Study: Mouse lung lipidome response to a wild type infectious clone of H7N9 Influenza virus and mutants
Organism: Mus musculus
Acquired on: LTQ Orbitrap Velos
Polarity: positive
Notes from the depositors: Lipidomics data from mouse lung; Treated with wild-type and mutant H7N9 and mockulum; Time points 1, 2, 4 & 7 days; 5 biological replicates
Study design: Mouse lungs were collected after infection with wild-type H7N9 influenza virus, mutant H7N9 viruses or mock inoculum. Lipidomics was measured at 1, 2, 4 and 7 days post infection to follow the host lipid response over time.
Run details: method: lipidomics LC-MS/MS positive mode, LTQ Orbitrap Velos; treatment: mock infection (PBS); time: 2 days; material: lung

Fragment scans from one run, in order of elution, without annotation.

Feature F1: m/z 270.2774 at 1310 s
(252.1199 9999)
(253.2046 7450)
(158.1847 4211)
(234.2640 1544)
(211.0834 720)
(210.0957 627)
(235.2151 516)
(225.1489 507)
(254.2269 431)
(217.1472 427)
(228.1424 376)
(206.2418 375)
(224.1373 361)
(238.0905 347)
(261.0150 338)
(70.9612 295)
(124.1227 293)
(189.1933 283)
(195.1813 282)
(137.1031 280)
(240.1270 260)
(216.1652 258)
(175.0507 253)
(227.1840 246)
(111.0385 235)
(198.0011 228)
(154.1030 216)
(122.0921 205)
(150.0148 187)
(242.2026 185)
(209.1899 181)
(178.1585 176)
(131.9512 169)
(172.2184 164)
(229.0263 164)
(116.1195 164)

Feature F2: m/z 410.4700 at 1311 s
(216.9749 9999)
(392.2554 4753)
(393.2571 3615)
(365.3524 3197)
(350.2996 1835)
(369.1384 1184)
(123.0499 943)
(313.2584 609)
(351.3284 582)
(352.2861 491)
(310.3336 489)
(364.2838 486)
(125.0863 483)
(374.2940 474)
(376.3515 402)

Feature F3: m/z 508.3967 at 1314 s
(445.2730 9999)
(463.2996 3093)
(307.1808 2414)
(490.3663 960)
(367.3190 868)
(508.3901 489)
(448.3167 323)
(305.1594 221)
(289.1915 168)
(446.2303 156)
(449.3823 134)
(166.9541 117)

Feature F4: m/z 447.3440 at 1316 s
(289.1208 9999)
(431.1034 7548)
(141.0369 6889)
(429.3199 3977)
(307.1448 2859)
(99.0780 1584)
(387.1702 1323)
(402.2306 1316)
(430.2776 961)
(384.4237 956)
(148.8945 853)
(163.0429 630)
(411.4362 552)
(391.2276 446)
(389.4806 437)
(335.1601 364)
(181.0565 348)
(343.2141 340)
(252.9969 327)
(293.2050 319)
(287.7396 262)
(167.0423 247)
(125.0554 217)
(207.1021 207)
(273.2659 198)
(386.0992 192)
(344.1375 188)
(366.2949 188)
(211.1202 187)
(438.4914 186)
(187.1496 179)
(348.1977 178)
(317.2509 177)
(309.3809 173)
(209.0710 171)
(302.2319 164)

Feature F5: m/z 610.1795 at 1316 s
(355.0674 9999)
(285.0077 2990)
(221.0827 2658)
(299.0597 1780)
(149.0439 1631)
(281.0493 1371)
(239.0932 1285)
(184.0721 1255)
(400.9817 1106)
(415.0339 927)
(418.9930 615)
(344.9740 564)
(266.9973 381)
(167.0539 296)
(100.1115 280)
(225.0418 200)
(283.2647 179)
(489.0555 162)
(373.0763 157)
(185.0757 153)
(326.9631 142)
(359.0284 105)

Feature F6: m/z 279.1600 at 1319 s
(205.0088 9999)
(261.1669 3051)
(148.9318 1947)
(167.0022 814)
(243.2107 639)
(221.1676 428)
(262.0946 401)
(233.2734 348)
(219.1340 336)
(165.0512 294)
(177.1342 286)
(209.1498 277)
(203.1317 233)
(181.1350 227)
(195.1969 219)
(223.1637 207)
(236.9859 206)
(123.1178 195)
(109.1131 192)
(207.2002 183)
(163.1250 180)
(220.0989 168)
(185.0608 158)
(251.2234 143)
(218.2285 136)
(238.0033 131)
(137.0469 124)
(175.0937 121)
(169.1331 118)
(135.0718 107)

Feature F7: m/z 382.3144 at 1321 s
(103.0371 9999)
(364.2781 6625)
(337.2655 3755)
(175.1751 3564)
(365.3257 1318)
(322.2079 1109)
(347.3566 902)
(319.2419 828)
(336.3694 790)
(346.3769 649)
(323.2124 488)
(324.2741 418)
(151.0486 381)
(308.2884 381)
(338.1407 346)
(283.1647 329)
(294.2835 294)
(354.3482 291)
(262.0885 283)
(269.0516 272)
(284.1985 258)
(290.3295 239)
(109.1426 239)
(140.1826 236)
(181.0574 233)
(301.2385 224)
(118.9327 202)
(266.2567 201)
(111.0219 191)
(125.1068 186)
(219.1742 184)
(309.1104 178)
(210.0867 175)
(248.0020 163)
(250.1093 162)
(145.1844 158)

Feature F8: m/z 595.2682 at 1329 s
(577.4113 9999)
(535.4445 4714)
(539.1420 3254)
(576.8085 2854)
(537.5195 2827)
(550.5206 2705)
(497.4555 2644)
(536.8198 2514)
(454.4555 2263)
(532.6153 2004)
(549.5104 1972)
(339.2242 1831)
(465.2363 1830)
(317.2515 1634)
(551.5844 1623)
(519.3845 1543)
(521.4482 1520)
(578.3223 1503)
(195.1382 1452)
(560.3240 1417)
(355.3199 1368)
(265.0703 1361)
(477.7479 1305)
(488.1515 1178)
(514.6185 1142)
(559.2681 1140)
(391.4164 1129)
(457.4225 1121)
(565.3571 1111)
(553.6218 1083)
(309.1546 1082)
(365.4005 948)
(507.3907 869)
(467.4390 851)
(319.2280 841)
(509.8150 828)

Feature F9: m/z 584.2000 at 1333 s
(373.0353 9999)
(371.0553 3847)
(372.0686 3064)
(521.0557 2141)
(357.0354 590)
(373.6775 368)
(223.0777 300)
(225.0013 267)
(298.9677 207)
(447.2066 203)
(538.5745 173)
(356.1318 170)
(355.1605 162)
(539.2850 137)
(224.1077 131)
(567.4150 118)

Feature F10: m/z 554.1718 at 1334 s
(537.4542 9999)
(509.4435 2829)
(491.4753 2253)
(371.1519 1722)
(536.4866 1645)
(535.4784 918)
(508.7579 820)
(473.3538 682)
(327.2236 409)
(494.3058 377)
(519.1965 351)
(463.4682 311)
(478.3169 285)
(296.2570 285)
(495.2848 227)
(185.1117 217)
(490.2886 195)
(518.4042 185)
(369.3146 182)
(177.0544 181)
(496.4118 179)
(501.4412 178)
(481.0688 168)
(455.3185 166)
(308.2718 159)
(507.7032 158)
(351.1186 155)
(426.4377 155)
(123.1155 145)
(538.4175 141)
(297.2255 141)
(419.3651 132)
(289.2677 132)
(545.1157 129)
(451.3419 127)
(311.3339 125)

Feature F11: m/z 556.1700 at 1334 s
(538.4583 9999)
(539.4055 6913)
(493.4681 6005)
(511.3849 3474)
(537.6176 1953)
(510.5707 1952)
(475.3985 1880)
(381.1977 1792)
(311.3073 1341)
(492.4115 1201)
(498.3055 1082)
(457.4162 1013)
(496.2918 989)
(483.3658 956)
(482.2975 945)
(283.2968 936)
(521.4222 877)
(373.1495 834)
(497.3676 677)
(480.5007 659)
(520.5834 630)
(513.5488 596)
(441.3232 564)
(184.1520 526)
(422.2726 513)
(456.3267 503)
(423.3477 494)
(315.3521 492)
(223.2007 461)
(339.1014 451)
(421.3510 449)
(434.2457 429)
(494.9611 413)
(451.3959 403)
(279.2370 384)
(547.0033 379)

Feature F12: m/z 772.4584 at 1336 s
(184.0721 9999)
(487.2163 1933)
(124.9364 1113)
(465.2274 1066)
(644.0465 674)
(161.8352 635)
(531.4649 627)
(200.1120 561)
(111.1443 506)

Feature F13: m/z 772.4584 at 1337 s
(754.6012 9999)
(587.7542 5196)
(713.5159 3207)
(736.5957 2955)
(709.5333 2656)
(755.5853 2567)
(712.3762 2129)
(631.7163 1905)
(547.4418 1772)
(184.1180 1768)
(674.5399 1749)
(714.5974 1608)
(727.6249 1545)
(673.5183 1541)
(737.5524 1487)
(691.5165 1469)
(729.5985 1416)
(487.4264 1411)
(465.2227 1372)
(685.2764 1202)
(672.4482 1164)
(726.2684 1052)
(546.5930 1018)
(572.6344 978)
(629.8040 976)
(625.4153 956)
(221.1066 954)
(632.5709 953)
(567.5244 928)
(558.5901 920)
(439.4088 889)
(670.5431 886)
(654.7272 871)
(757.0452 862)
(719.6365 848)
(541.5393 836)

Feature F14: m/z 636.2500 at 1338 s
(370.9699 9999)
(618.4865 8017)
(591.5116 6620)
(617.7457 4687)
(353.1725 3488)
(524.4346 3288)
(579.3551 2481)
(184.0037 2140)
(576.3861 2021)
(578.6223 1546)
(451.3481 1413)
(619.5403 1334)
(575.4824 1326)
(354.1531 1261)
(573.4712 1042)
(592.6415 1028)
(580.3018 1017)
(599.7350 934)
(577.6338 925)
(537.3290 901)
(477.5621 834)
(449.3592 819)
(519.1240 782)
(616.9419 682)
(600.7153 626)
(223.0218 621)
(379.3305 609)
(391.2429 603)
(526.6135 594)
(461.3495 585)
(562.3422 573)
(520.3759 562)
(169.0699 521)
(511.6558 516)
(277.2498 512)
(441.7650 500)

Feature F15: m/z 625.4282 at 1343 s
(219.1283 9999)
(607.3314 6484)
(562.4734 2073)
(580.4644 1836)
(440.3678 1504)
(567.3609 1316)
(608.2391 1048)
(339.2070 1032)
(565.0379 987)
(524.4195 892)
(437.2336 848)
(561.5342 846)
(579.8480 767)
(219.9650 767)
(194.9639 713)
(495.3297 673)
(369.1011 642)
(508.5073 629)
(510.8466 495)
(411.3250 475)
(295.2473 449)
(569.1413 441)
(358.8581 422)
(537.3329 404)
(443.8651 392)
(526.6494 380)
(321.2231 377)
(379.4360 372)
(543.6791 365)
(593.4681 365)
(513.3365 363)
(615.6219 357)
(544.5070 353)
(371.2529 345)
(563.2802 341)
(344.1337 337)

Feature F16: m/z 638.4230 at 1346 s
(582.2413 9999)
(100.1115 5825)
(526.1799 3481)
(525.1740 1236)
(393.0849 1008)
(581.2360 964)
(394.0891 800)
(184.0731 777)
(101.1154 547)
(337.0196 456)
(231.2237 330)
(387.0584 324)
(322.2851 321)
(525.3135 304)
(447.8547 304)
(131.9221 293)

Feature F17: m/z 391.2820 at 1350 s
(279.0784 9999)
(148.9261 8783)
(113.0587 3220)
(166.9315 1964)
(261.1163 1708)
(71.0972 1091)
(373.2148 1070)
(374.2345 359)
(260.2472 300)
(346.2852 281)
(195.1130 203)
(347.3125 186)
(355.4241 154)
(330.9984 120)
(333.2386 115)
(237.2351 109)
(328.2077 108)

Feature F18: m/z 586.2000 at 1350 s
(375.0926 9999)
(373.0881 9467)
(374.1077 5537)
(523.2896 3027)
(372.1365 1805)
(371.1435 1176)
(568.4634 1101)
(541.3752 790)
(359.1428 473)
(449.1709 436)
(225.1229 424)
(358.1206 424)
(540.4315 367)
(357.1683 345)
(375.9487 338)
(569.5524 322)
(522.2993 273)
(223.1319 255)
(448.2551 250)
(224.0794 203)
(226.0293 187)
(528.2564 182)
(503.5566 171)
(521.4698 170)
(298.1765 164)
(281.1723 150)
(227.0702 146)
(456.3860 145)
(505.3971 144)
(311.1154 140)
(283.1402 139)
(462.3806 135)
(543.3961 127)
(567.4899 125)
(317.2784 124)
(207.0311 119)

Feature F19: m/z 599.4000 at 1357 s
(220.1171 9999)
(219.1369 8603)
(582.4670 6591)
(221.1150 4245)
(581.6263 1986)
(526.3740 824)
(525.5547 497)
(536.4445 471)
(313.2599 467)
(554.4182 413)
(541.4258 278)
(543.2971 275)
(539.3073 258)
(580.8514 247)
(518.4803 214)
(203.1352 211)
(405.2453 197)
(194.9790 166)
(204.1318 165)
(221.9049 138)
(469.3942 138)
(563.5270 123)
(583.4395 109)
(494.4098 106)
(371.1946 106)
(353.2344 102)
(335.2684 101)

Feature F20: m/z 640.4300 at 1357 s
(100.1115 9999)
(584.2454 2429)
(301.2098 1034)
(583.2435 1022)
(341.3008 987)
(283.2584 926)
(184.0713 780)
(491.5137 774)
(203.1406 728)
(134.9198 690)
(315.7199 656)
(463.7498 644)
(207.1549 633)
(127.0755 632)
(367.0319 611)
(135.0282 609)
(95.0841 586)
(534.2203 571)
(343.1683 567)

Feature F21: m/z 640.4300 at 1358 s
(577.4636 9999)
(622.5349 6337)
(584.3114 6284)
(455.4635 5458)
(595.6010 5317)
(583.1590 4650)
(559.5712 4348)
(623.5527 3750)
(580.4960 1875)
(594.6925 1806)
(581.9731 1798)
(535.3920 1743)
(604.4996 1576)
(341.2812 1409)
(301.3217 1202)
(541.5292 1138)
(605.5930 1101)
(363.0357 1072)
(517.5892 1054)
(621.7925 1042)
(578.3179 954)
(237.2238 913)
(510.4248 808)
(339.2564 803)
(373.2658 770)
(543.4656 766)
(354.3875 759)
(311.2977 746)
(542.3915 737)
(540.8465 727)
(447.4080 722)
(505.3932 693)
(329.4101 669)
(558.7626 659)
(549.4549 652)
(585.1357 629)

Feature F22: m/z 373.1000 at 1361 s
(287.0048 9999)
(357.0655 7836)
(285.0080 2610)
(283.2614 2446)
(286.0079 1638)
(268.9940 1420)
(106.0855 1235)
(197.0398 518)
(284.2640 494)
(270.9745 453)
(301.0538 436)
(283.0479 419)
(266.9958 353)
(341.0312 314)
(195.0341 306)
(187.0943 285)
(268.0006 272)
(278.7197 240)
(172.8929 232)
(169.8182 228)
(152.9956 221)
(198.2269 202)
(280.8459 200)
(120.8612 196)
(301.9572 194)
(182.1521 193)
(103.9790 165)

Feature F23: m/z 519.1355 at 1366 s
(503.0411 9999)
(280.9921 6493)
(501.3741 1117)
(459.2490 638)
(500.5027 399)
(415.0541 347)
(298.9854 306)
(341.1411 248)
(379.3167 246)
(455.3718 237)
(456.3082 223)
(474.3593 211)
(473.2299 199)
(445.4182 191)
(503.9162 177)
(221.0052 164)
(311.2272 151)
(419.2998 149)
(437.3481 130)
(399.2888 126)
(371.2193 120)
(325.2815 117)
(443.5157 115)
(431.3948 109)
(461.4847 105)

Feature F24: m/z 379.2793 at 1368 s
(361.2211 9999)
(362.1026 2563)
(321.2312 1750)
(319.1672 1742)
(334.2752 1382)
(268.1479 1264)
(324.2841 1221)
(343.2827 1175)
(316.2257 1146)
(333.2651 1098)
(291.2103 1088)
(323.2030 1036)
(347.2290 770)
(295.0082 760)
(277.1223 706)
(281.2785 646)
(123.0468 642)
(265.2731 607)
(360.3094 602)
(249.1753 555)
(207.1122 429)
(137.0924 417)
(344.4128 411)
(287.3487 408)
(267.2565 400)
(266.2275 393)
(197.1434 388)
(239.1627 380)
(293.8003 361)
(313.9500 358)
(277.9641 354)
(336.3430 343)
(318.2849 325)
(269.3062 323)
(282.1953 304)
(320.3792 301)

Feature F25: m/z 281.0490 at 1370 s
(263.1989 9999)
(245.1945 1948)
(221.2233 1241)
(239.1596 1000)
(264.2219 721)
(235.2361 693)
(207.2020 519)
(223.1609 503)
(203.0561 432)
(167.0018 396)
(165.1849 371)
(151.1891 356)
(123.1041 319)
(181.1335 302)
(211.2310 301)
(175.0949 296)
(246.1837 278)
(137.1785 277)
(224.1535 264)
(171.1365 259)
(205.1542 254)
(193.1440 253)
(273.1776 249)
(149.0140 247)
(169.0913 237)
(236.1977 233)
(179.1369 224)
(121.0359 212)
(262.1978 208)
(253.2073 200)
(225.1257 187)
(99.0792 186)
(83.0971 178)
(237.2164 166)
(133.1467 146)
(155.0671 128)

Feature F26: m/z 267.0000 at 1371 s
(249.0567 9999)
(211.0678 1791)
(231.1991 1758)
(209.1976 984)
(123.0947 954)
(239.1994 951)
(169.0787 948)
(203.2106 787)
(155.0480 732)
(185.1263 646)
(221.1461 636)
(193.1723 500)
(165.1576 489)
(250.0854 485)
(207.1645 485)
(222.1194 441)
(137.0763 426)
(147.0747 345)
(208.1690 340)
(195.0875 329)
(149.1355 323)
(125.1634 302)
(191.1182 288)
(121.0833 286)
(171.1653 273)
(81.0794 270)
(225.1816 257)
(179.1894 255)
(135.1781 247)
(109.1472 218)
(163.1884 218)
(197.2544 216)
(151.1820 206)
(127.1410 201)
(161.1304 194)
(183.1499 185)

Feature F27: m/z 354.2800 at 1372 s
(103.0569 9999)
(175.0661 6948)
(266.9571 4123)
(337.2089 3894)
(336.3574 1337)
(285.0103 388)
(295.2106 337)
(339.0770 299)
(309.3056 275)
(335.3453 203)
(318.2489 173)
(313.2245 138)
(269.0518 122)

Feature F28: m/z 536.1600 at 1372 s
(299.0598 9999)
(281.0493 7738)
(149.0438 6445)
(415.0337 3537)
(344.9739 3012)
(359.0266 1698)
(167.0543 1340)
(221.0825 1332)
(417.8538 1130)
(341.0152 946)
(223.0617 919)
(326.9634 795)
(225.0411 702)
(476.8669 618)
(239.0928 556)
(147.0646 414)
(100.1116 394)
(355.0664 267)
(358.8419 258)
(302.9059 183)
(392.8468 181)
(399.0042 180)
(322.9134 177)
(320.9176 145)
(283.0280 123)
(434.8535 123)
(304.9038 119)
(184.0727 117)
(207.0319 117)
(261.9038 114)
(451.8644 113)
(375.8300 105)

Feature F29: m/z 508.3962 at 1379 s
(445.3356 9999)
(307.1540 4218)
(463.2766 3884)
(490.3437 1009)
(444.6641 895)
(367.2973 339)
(289.1192 316)
(491.4163 294)
(141.0511 150)
(421.3366 142)
(448.2459 141)
(167.0748 138)
(305.1825 132)

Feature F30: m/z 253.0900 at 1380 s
(235.1726 9999)
(210.9648 5742)
(195.0073 2932)
(217.2096 2037)
(207.1797 1435)
(197.1406 908)
(225.1433 745)
(169.0862 675)
(193.0744 616)
(141.1409 411)
(109.0880 378)
(151.1284 372)
(153.1053 318)
(177.0737 316)
(95.1281 296)
(183.2196 292)
(157.1170 242)
(175.0708 235)
(165.0955 221)
(209.1448 212)
(121.0837 189)
(139.1053 165)
(208.1758 161)
(155.1351 152)
(133.0968 144)
(136.9477 141)
(211.9294 134)
(173.1122 130)
(149.0797 126)
(170.1018 122)
(196.1403 115)
(147.1599 110)

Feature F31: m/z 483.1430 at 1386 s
(117.0093 9999)
(147.0196 6703)
(276.9776 5908)
(182.9960 1921)
(165.0299 1509)
(246.9670 1479)
(130.9650 1113)
(213.0067 776)
(159.0196 687)
(211.0499 561)
(210.9308 521)
(215.0810 429)
(483.1461 413)
(104.1063 379)
(353.1869 355)
(323.1751 350)
(231.0164 327)
(342.3061 212)
(465.2342 210)
(97.1007 202)
(125.0952 182)
(171.1003 180)
(267.1126 178)
(95.0853 174)
(184.0725 135)
(129.0092 111)
(109.1004 106)
(147.0786 101)

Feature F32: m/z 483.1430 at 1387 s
(276.9687 9999)
(465.3580 1739)
(146.9835 1011)
(342.4174 347)
(210.9223 304)
(246.9845 238)
(151.0510 235)
(333.1470 224)
(438.4075 216)
(466.3631 210)
(423.2024 204)
(227.1487 180)
(117.0591 174)
(437.4790 164)
(464.3570 149)
(427.1900 131)
(353.2527 125)
(425.2450 110)

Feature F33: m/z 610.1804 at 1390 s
(355.0673 9999)
(285.0076 3686)
(221.0826 3027)
(299.0598 2296)
(149.0438 1982)
(281.0493 1610)
(239.0928 1380)
(400.9821 1260)
(415.0334 922)
(418.9930 739)
(344.9737 576)
(266.9969 555)
(167.0539 394)
(184.0723 393)
(225.0403 280)
(100.1113 279)
(326.9654 151)
(489.0470 142)
(268.9755 140)
(283.2614 116)
(373.0723 112)
(359.0253 102)
(147.0651 102)

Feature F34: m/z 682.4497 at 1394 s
(581.2365 9999)
(637.2953 2854)
(525.1745 2414)
(100.1113 1100)
(184.0720 921)
(353.1855 628)
(563.2334 585)
(393.0851 503)
(348.1504 331)
(327.0057 321)
(132.0123 321)
(378.2364 318)
(136.8733 309)
(505.1165 307)
(583.2786 306)
(142.9577 303)
(315.2269 299)
(301.9799 290)
(427.4822 289)
(207.2225 288)
(128.0445 279)
(104.8631 253)
(224.0544 246)

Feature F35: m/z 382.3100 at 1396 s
(103.0368 9999)
(364.3630 5473)
(175.1211 4707)
(337.2662 3244)
(322.2122 2839)
(341.2103 1538)
(346.2038 1398)
(270.2213 1100)
(319.0408 850)
(269.1531 552)
(347.2386 530)
(336.2206 487)
(326.3277 466)
(293.2988 447)
(350.2455 444)
(325.7111 438)
(267.3081 405)
(308.3083 401)
(338.0792 366)
(268.2727 337)
(196.9751 322)
(306.9592 308)
(329.2570 293)
(294.2310 256)
(123.0971 242)
(276.1298 242)
(309.2103 236)
(109.0565 207)
(115.1517 207)
(351.6971 206)
(305.3718 206)
(274.3424 205)
(131.0257 196)
(100.1167 196)
(151.1408 169)
(127.0863 162)

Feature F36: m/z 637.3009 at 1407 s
(353.1852 9999)
(581.2255 9584)
(525.1696 5717)
(581.3018 4440)
(393.0839 2785)
(165.0300 1955)
(297.1232 1606)
(525.2357 1551)
(337.0215 1378)
(241.0606 985)
(469.1125 980)
(147.1159 425)
(184.0718 423)
(229.0976 319)
(239.0450 314)
(239.0814 306)
(189.1627 214)
(295.1081 192)
(100.1115 110)

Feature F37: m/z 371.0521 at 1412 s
(329.0005 9999)
(355.0761 5224)
(259.1468 3042)
(195.0674 2595)
(353.1423 2226)
(310.9174 1515)
(294.9996 1493)
(129.0421 949)
(241.2265 879)
(147.0160 796)
(326.2812 571)
(325.3181 503)
(352.3355 474)
(268.9911 437)
(354.2053 416)
(329.9285 329)
(313.0819 271)
(355.6932 271)
(286.9359 217)
(161.0892 186)
(309.3032 181)
(111.0364 180)
(203.0753 174)
(296.0022 174)
(283.1704 163)
(253.0198 152)
(312.0176 150)
(307.2813 150)
(267.1857 143)
(335.3576 127)
(237.1142 121)
(221.2818 115)
(315.2473 112)
(308.2933 102)

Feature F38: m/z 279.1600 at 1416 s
(204.9777 9999)
(261.1635 5878)
(149.0063 2286)
(243.1865 981)
(166.9761 928)
(221.2211 660)
(219.2607 594)
(262.1354 584)
(233.2024 523)
(137.1684 522)
(223.1950 432)
(153.1016 410)
(151.1389 404)
(251.1497 347)
(177.1866 341)
(183.1336 328)
(163.1738 317)
(195.1160 302)
(155.0382 298)
(165.0933 279)
(237.0909 272)
(161.1646 267)
(173.1717 265)
(179.1150 261)
(121.1419 254)
(215.1655 241)
(135.0834 240)
(203.1779 238)
(141.0220 237)
(95.1226 229)
(191.1347 209)
(169.1283 173)
(109.1200 164)
(235.2118 150)
(220.0676 130)
(147.1465 126)

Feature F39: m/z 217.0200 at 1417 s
(199.1603 9999)
(173.0918 7377)
(157.0670 5956)
(175.9688 5214)
(155.0703 4582)
(115.0371 1158)
(142.9009 1110)
(189.1922 1105)
(161.0771 752)
(135.0406 738)
(158.0366 734)
(200.1706 643)
(123.1432 579)
(133.0063 474)
(102.0695 392)
(149.0662 358)
(125.1169 283)
(156.0598 283)
(87.0813 245)
(144.8462 239)
(111.1320 237)
(107.0464 222)
(148.1515 199)
(171.8157 195)
(121.1190 167)

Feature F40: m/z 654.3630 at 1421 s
(637.4036 9999)
(591.6044 1435)
(636.4933 1391)
(609.5750 437)
(573.5227 432)
(469.4572 395)
(555.4236 343)
(567.3942 301)
(638.5713 278)
(398.3106 264)
(575.3415 264)
(597.8668 257)
(578.6085 237)
(569.4117 222)
(537.5355 213)
(295.2787 208)
(618.6194 205)
(608.6945 205)
(619.5616 200)
(594.4951 195)
(293.2574 191)
(645.0231 183)
(596.4580 174)
(536.3977 170)
(563.7540 161)
(339.3313 161)
(352.2469 157)
(355.3105 146)
(496.3907 143)
(210.8625 143)
(322.7569 138)
(343.1857 138)
(194.8278 134)
(622.3665 131)
(507.7188 127)
(588.2279 126)
